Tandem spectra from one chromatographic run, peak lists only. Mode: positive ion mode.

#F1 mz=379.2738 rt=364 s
# Peak m/z	Rel. Int.
84.0587	5.3
107.0546	6.0
116.0424	15.4
157.0776	17.2
209.1138	9.4
223.1316	6.5
236.1344	7.3
321.1931	4.7
377.3123	18.5
379.2729	100.0

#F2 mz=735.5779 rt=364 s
# Peak m/z	Rel. Int.
121.0738	2.8
236.1336	2.8
265.2386	2.9
379.2733	100.0
380.2768	27.8
381.2789	3.7
474.3751	9.6
498.3767	2.9
599.5028	60.4
600.5081	5.0

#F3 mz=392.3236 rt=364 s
# Peak m/z	Rel. Int.
157.0775	2.4
172.0905	21.4
173.0954	4.2
174.1060	5.8
249.1472	3.4
250.1556	4.0
251.1615	3.0
252.1601	2.5
375.2961	4.5
392.3238	100.0

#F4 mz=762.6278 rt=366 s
# Peak m/z	Rel. Int.
163.9853	14.1
236.1324	13.3
498.3765	21.7
500.3905	31.3
501.3947	9.9
575.5025	8.0
621.4858	9.3
673.5369	14.8
760.6086	14.1
762.6271	100.0

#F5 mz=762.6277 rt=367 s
# Peak m/z	Rel. Int.
163.9855	12.4
236.1324	15.1
498.3760	23.2
500.3912	39.0
501.3954	10.9
575.5021	8.4
621.4840	10.0
673.5411	15.1
760.6099	16.7
762.6260	100.0

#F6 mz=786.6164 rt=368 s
# Peak m/z	Rel. Int.
184.0527	100.0
185.0556	18.0
186.0571	10.8
599.5023	90.9
600.5052	39.5
601.5089	11.2
697.5388	19.9
698.5424	9.5
784.6051	15.6
786.6177	10.4

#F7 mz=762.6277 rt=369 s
# Peak m/z	Rel. Int.
163.9859	13.3
236.1329	11.4
498.3747	21.1
500.3903	28.6
501.3940	10.2
621.4836	8.0
673.5378	13.6
674.5447	6.2
760.6088	18.9
762.6272	100.0

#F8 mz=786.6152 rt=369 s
# Peak m/z	Rel. Int.
184.0527	100.0
185.0560	18.0
186.0571	10.6
599.5024	95.1
600.5052	44.9
601.5098	9.3
697.5386	18.5
698.5439	8.8
784.6045	15.1
786.6171	9.4

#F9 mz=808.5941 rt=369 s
# Peak m/z	Rel. Int.
146.9576	12.9
184.0527	68.1
207.9793	100.0
599.5017	24.0
621.4823	17.1
721.5253	74.2
722.5269	27.6
749.5252	12.4
806.5005	20.3
808.5949	56.2

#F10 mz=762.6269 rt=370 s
# Peak m/z	Rel. Int.
163.9865	12.0
236.1331	9.9
498.3756	21.2
500.3911	32.5
501.3953	7.8
621.4871	8.4
672.5304	6.5
673.5391	13.9
760.6100	15.6
762.6274	100.0

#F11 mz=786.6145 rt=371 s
# Peak m/z	Rel. Int.
184.0526	100.0
185.0561	15.8
186.0570	9.2
599.5027	96.9
600.5068	44.2
601.5074	8.6
697.5391	18.2
699.5541	7.5
784.6050	13.8
786.6182	9.5

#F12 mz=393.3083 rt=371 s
# Peak m/z	Rel. Int.
157.0769	70.0
172.0899	75.4
195.0975	81.4
209.1156	83.5
211.1287	55.1
221.1141	63.2
223.1302	100.0
227.1250	88.2
249.1490	76.2
267.1609	73.4

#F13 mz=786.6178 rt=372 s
# Peak m/z	Rel. Int.
184.0527	100.0
185.0560	17.6
186.0573	9.4
599.5026	62.5
600.5068	27.8
697.5402	32.0
698.5433	12.5
699.5535	15.5
784.6067	26.5
786.6211	14.1

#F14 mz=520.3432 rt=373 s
# Peak m/z	Rel. Int.
104.0774	25.5
184.0526	100.0
337.2620	8.0
358.3013	12.3
372.3192	7.8
417.2910	16.5
433.2859	88.5
434.2884	31.6
435.3012	15.8
517.3962	6.3

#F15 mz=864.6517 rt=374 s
# Peak m/z	Rel. Int.
146.9575	77.7
659.5989	22.2
660.6027	10.3
681.5810	56.4
682.5851	26.1
803.5500	10.1
805.5756	63.6
806.5793	30.7
862.6341	11.2
864.6498	100.0

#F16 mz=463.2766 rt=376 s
# Peak m/z	Rel. Int.
131.0194	1.0
355.2151	35.1
356.2196	8.0
357.2207	1.3
373.2270	1.1
463.2769	100.0

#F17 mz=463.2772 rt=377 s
# Peak m/z	Rel. Int.
110.0426	0.8
118.0586	1.2
131.0203	1.9
184.0534	1.6
339.2073	0.9
355.2149	40.2
356.2195	10.2
357.2192	1.3
373.2289	1.7
463.2765	100.0

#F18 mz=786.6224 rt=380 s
# Peak m/z	Rel. Int.
184.0530	89.2
185.0564	10.8
599.5031	100.0
600.5063	40.8
601.5106	10.0
697.5400	25.0
698.5433	11.8
699.5555	17.1
784.6075	18.8
786.6230	13.7

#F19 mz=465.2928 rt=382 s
# Peak m/z	Rel. Int.
131.0229	1.1
175.0129	0.8
357.2296	33.5
358.2341	11.1
359.2325	1.0
375.2390	1.0
463.2829	2.5
465.2924	100.0

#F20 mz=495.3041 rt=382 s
# Peak m/z	Rel. Int.
184.0544	1.0
236.1317	7.6
355.2145	27.0
356.2189	5.0
357.2178	0.7
373.2249	1.0
463.2763	1.2
480.3675	1.1
493.3092	1.1
495.3040	100.0

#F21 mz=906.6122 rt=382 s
# Peak m/z	Rel. Int.
188.0726	6.6
220.0188	6.8
265.2386	4.4
286.0544	3.8
304.0660	4.9
465.2898	8.9
603.5341	100.0
604.5374	40.9
605.5410	11.0
822.5726	4.9

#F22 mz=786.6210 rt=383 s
# Peak m/z	Rel. Int.
184.0527	77.0
185.0565	9.0
599.5023	100.0
600.5060	41.7
601.5113	10.3
697.5405	19.5
698.5409	9.0
699.5541	14.4
784.6064	16.5
786.6252	13.3

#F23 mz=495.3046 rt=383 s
# Peak m/z	Rel. Int.
184.0507	2.9
236.1324	21.2
237.1379	2.4
355.2144	38.3
356.2171	11.2
357.2277	2.7
359.2086	2.0
480.3655	3.8
493.3125	2.0
495.3041	100.0

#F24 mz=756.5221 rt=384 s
# Peak m/z	Rel. Int.
184.0528	26.4
261.2069	8.3
317.2357	11.1
573.4874	10.2
597.4867	100.0
598.4897	43.4
599.4996	31.1
671.5267	21.6
672.5272	7.8
673.5384	19.5

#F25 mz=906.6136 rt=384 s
# Peak m/z	Rel. Int.
188.0715	6.0
220.0199	7.3
265.2381	6.6
304.0667	3.6
463.3140	4.2
601.5173	3.6
603.5342	100.0
604.5380	43.8
605.5414	10.2
822.5695	5.8

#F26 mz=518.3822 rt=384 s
# Peak m/z	Rel. Int.
104.0774	18.0
113.0685	20.2
149.1080	15.0
175.0125	7.2
184.0523	100.0
315.2201	28.4
316.2232	8.3
417.2887	14.4
433.2873	53.6
434.2860	10.9

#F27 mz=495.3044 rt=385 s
# Peak m/z	Rel. Int.
144.0762	1.7
163.0503	1.4
184.0511	1.9
236.1329	10.9
355.2149	51.7
356.2184	12.4
357.2230	2.2
373.2282	2.0
480.3641	2.6
495.3035	100.0

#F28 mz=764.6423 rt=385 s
# Peak m/z	Rel. Int.
163.9861	13.5
236.1322	14.9
498.3759	21.5
500.3919	46.5
501.3933	13.9
502.4087	11.3
674.5417	17.4
761.6118	14.7
762.6266	99.9
764.6426	100.0

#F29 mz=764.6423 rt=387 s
# Peak m/z	Rel. Int.
184.0535	14.5
236.1329	14.7
498.3783	16.4
500.3915	44.3
501.3937	16.5
502.4037	14.4
674.5404	15.0
761.6111	13.0
762.6273	84.0
764.6423	100.0

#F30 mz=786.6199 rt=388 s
# Peak m/z	Rel. Int.
184.0527	68.2
185.0559	6.6
599.5026	100.0
600.5052	44.1
601.5089	8.6
697.5391	10.9
699.5554	13.0
700.5565	6.3
784.6057	9.5
786.6246	10.7

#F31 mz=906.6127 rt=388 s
# Peak m/z	Rel. Int.
152.0471	3.3
188.0709	5.9
220.0196	7.7
265.2395	5.7
286.0557	3.8
304.0674	5.4
603.5343	100.0
604.5380	44.1
605.5411	12.0
822.5648	6.0

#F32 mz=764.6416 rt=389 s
# Peak m/z	Rel. Int.
163.9860	10.7
184.0526	25.0
236.1331	15.7
498.3744	15.1
500.3913	38.8
501.3957	12.8
502.4031	11.9
674.5406	11.8
762.6277	78.6
764.6430	100.0

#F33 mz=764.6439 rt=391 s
# Peak m/z	Rel. Int.
184.0522	40.6
236.1320	15.3
498.3752	15.8
500.3904	36.5
501.3948	13.5
502.4038	12.8
674.5400	15.0
761.6113	10.6
762.6254	61.4
764.6418	100.0

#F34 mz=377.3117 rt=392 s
# Peak m/z	Rel. Int.
107.0565	8.8
149.1076	9.8
157.0779	100.0
158.0811	10.0
159.0942	50.4
171.0952	8.9
249.1470	11.0
250.1556	8.4
375.2938	24.9
377.3118	53.0

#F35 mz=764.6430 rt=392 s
# Peak m/z	Rel. Int.
184.0528	43.7
236.1322	14.0
498.3785	12.2
500.3912	38.0
501.3919	10.2
502.4065	11.9
674.5424	9.3
761.6127	9.6
762.6262	57.4
764.6422	100.0

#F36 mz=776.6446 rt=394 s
# Peak m/z	Rel. Int.
124.9733	2.3
184.0528	100.0
185.0561	3.9
498.3736	2.8
514.4086	6.5
689.4995	3.9
776.6444	25.1

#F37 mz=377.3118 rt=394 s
# Peak m/z	Rel. Int.
142.0527	11.7
149.1082	14.6
157.0781	100.0
158.0816	9.9
159.0937	73.8
171.0959	11.9
249.1470	12.1
251.1615	12.0
375.2953	17.6
377.3117	74.5

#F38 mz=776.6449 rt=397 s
# Peak m/z	Rel. Int.
184.0529	100.0
185.0557	4.9
498.3767	5.5
514.4071	8.2
515.4133	2.9
686.5456	2.2
689.4957	7.8
690.5013	3.6
773.6149	2.6
776.6420	33.7

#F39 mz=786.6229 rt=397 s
# Peak m/z	Rel. Int.
184.0523	100.0
599.5025	78.7
600.5056	36.3
601.5089	9.5
697.5403	31.1
698.5418	13.9
699.5541	67.5
700.5591	29.6
784.6069	27.0
786.6243	63.0

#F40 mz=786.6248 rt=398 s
# Peak m/z	Rel. Int.
184.0526	88.0
599.5029	44.9
600.5068	20.4
697.5394	43.0
698.5455	18.5
699.5556	100.0
700.5587	47.3
712.5863	17.5
784.6069	30.8
786.6255	80.5

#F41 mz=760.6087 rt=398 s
# Peak m/z	Rel. Int.
184.0534	25.4
500.3913	22.3
671.5218	32.8
672.5280	13.6
673.5389	100.0
674.5427	48.1
675.5453	11.4
686.5715	17.0
758.5925	19.5
760.6094	70.8

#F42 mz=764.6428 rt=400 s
# Peak m/z	Rel. Int.
184.0527	21.9
236.1320	10.9
498.3759	10.4
500.3904	28.9
501.3959	9.1
502.4065	13.8
577.5179	10.2
761.6120	7.2
762.6266	38.3
764.6434	100.0

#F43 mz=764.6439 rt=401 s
# Peak m/z	Rel. Int.
184.0533	16.7
236.1329	11.5
482.3783	5.3
498.3742	9.4
500.3921	29.7
501.3963	7.4
502.4059	12.9
577.5164	8.9
762.6270	30.9
764.6432	100.0

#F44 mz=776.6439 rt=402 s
# Peak m/z	Rel. Int.
184.0528	100.0
185.0573	3.2
236.1340	5.4
496.3959	2.4
498.3738	8.2
499.3825	3.5
514.4075	14.8
515.4113	4.3
573.4862	2.8
776.6440	55.0

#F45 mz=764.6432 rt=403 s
# Peak m/z	Rel. Int.
163.9861	6.8
184.0533	12.1
236.1333	11.2
498.3764	8.9
500.3923	29.6
501.3953	9.5
502.4075	15.1
577.5188	11.7
762.6264	32.2
764.6432	100.0

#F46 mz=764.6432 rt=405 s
# Peak m/z	Rel. Int.
120.9390	16.0
163.9859	43.4
500.3920	28.7
502.4062	14.3
601.5190	19.3
623.5010	30.9
624.5054	12.6
721.4801	15.3
762.6277	25.4
764.6428	100.0

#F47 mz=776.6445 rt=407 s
# Peak m/z	Rel. Int.
184.0526	98.0
236.1337	7.6
496.3941	5.1
498.3760	13.0
514.4087	27.4
515.4105	8.6
573.4878	4.3
595.4636	4.9
719.4659	5.2
776.6434	100.0

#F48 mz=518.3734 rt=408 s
# Peak m/z	Rel. Int.
104.0779	28.2
124.9722	9.1
184.0529	100.0
255.1082	7.6
305.1181	20.8
361.1813	36.4
362.1912	16.6
417.2507	22.1
433.2860	44.3
434.2967	10.5

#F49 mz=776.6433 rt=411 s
# Peak m/z	Rel. Int.
184.0527	100.0
236.1335	6.6
480.3629	4.0
496.3993	3.7
498.3748	12.7
499.3788	5.8
514.4073	23.1
515.4109	7.5
595.4669	3.8
776.6440	94.9

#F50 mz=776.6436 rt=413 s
# Peak m/z	Rel. Int.
184.0526	100.0
236.1322	2.9
498.3768	4.9
514.4083	8.1
515.4085	2.9
774.5541	3.3
776.6437	33.7

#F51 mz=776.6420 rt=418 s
# Peak m/z	Rel. Int.
184.0527	100.0
498.3766	2.4
514.4078	4.9
776.6432	18.0

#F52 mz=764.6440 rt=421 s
# Peak m/z	Rel. Int.
120.9390	13.4
163.9860	33.3
236.1333	11.5
500.3915	27.7
502.4059	15.0
601.5196	12.7
623.5007	20.4
721.4783	10.1
762.6277	11.5
764.6425	100.0

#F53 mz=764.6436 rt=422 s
# Peak m/z	Rel. Int.
120.9385	10.3
163.9855	24.0
236.1328	11.7
500.3915	26.1
502.4058	15.9
601.5186	10.2
623.5010	14.4
721.4816	9.1
762.6268	9.6
764.6429	100.0

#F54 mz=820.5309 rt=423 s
# Peak m/z	Rel. Int.
86.0648	15.6
162.9326	100.0
164.9322	11.8
184.0529	56.2
761.4504	77.6
762.4564	43.6
763.4609	17.8
764.6417	28.6
765.6476	14.7
820.5297	85.0

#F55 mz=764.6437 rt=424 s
# Peak m/z	Rel. Int.
120.9391	9.2
163.9855	20.3
236.1329	12.5
500.3918	29.6
501.3961	9.1
502.4059	16.6
601.5205	9.5
623.5016	13.8
762.6271	8.7
764.6434	100.0

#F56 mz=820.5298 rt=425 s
# Peak m/z	Rel. Int.
162.9333	100.0
184.0530	79.7
639.4948	16.8
750.5492	17.7
761.4536	96.3
762.4603	47.1
763.4521	21.2
764.6419	48.1
765.6430	18.2
820.5295	67.6

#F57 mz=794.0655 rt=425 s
# Peak m/z	Rel. Int.
146.9584	7.3
175.0125	7.1
184.0529	100.0
621.4844	9.0
622.4872	5.1
711.5268	12.5
738.6227	4.7
745.4821	12.2
782.5707	19.0
783.5751	7.5

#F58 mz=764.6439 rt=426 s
# Peak m/z	Rel. Int.
163.9859	13.7
236.1337	8.8
498.3745	7.3
500.3915	24.3
501.3958	6.5
502.4053	13.9
601.5172	6.2
623.5007	8.4
762.6254	9.0
764.6423	100.0

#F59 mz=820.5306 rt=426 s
# Peak m/z	Rel. Int.
162.9332	67.7
184.0539	41.6
750.5515	100.0
751.5552	43.4
752.5621	12.4
761.4547	53.6
762.4571	21.3
763.4887	13.0
764.6412	17.7
820.5245	53.3

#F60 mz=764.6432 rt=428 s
# Peak m/z	Rel. Int.
163.9858	11.7
236.1326	9.1
482.3795	4.8
498.3769	8.3
500.3909	22.7
501.3939	8.3
502.4053	13.1
623.5014	8.0
762.6259	7.6
764.6430	100.0

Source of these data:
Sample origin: Amanita phalloides
Instrument: impact HD
Setting: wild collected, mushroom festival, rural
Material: mushroom fruiting body tissue
Extract: methanol
Dataset: Mount Pisgah Mushrooms 2019 Samples
Accession: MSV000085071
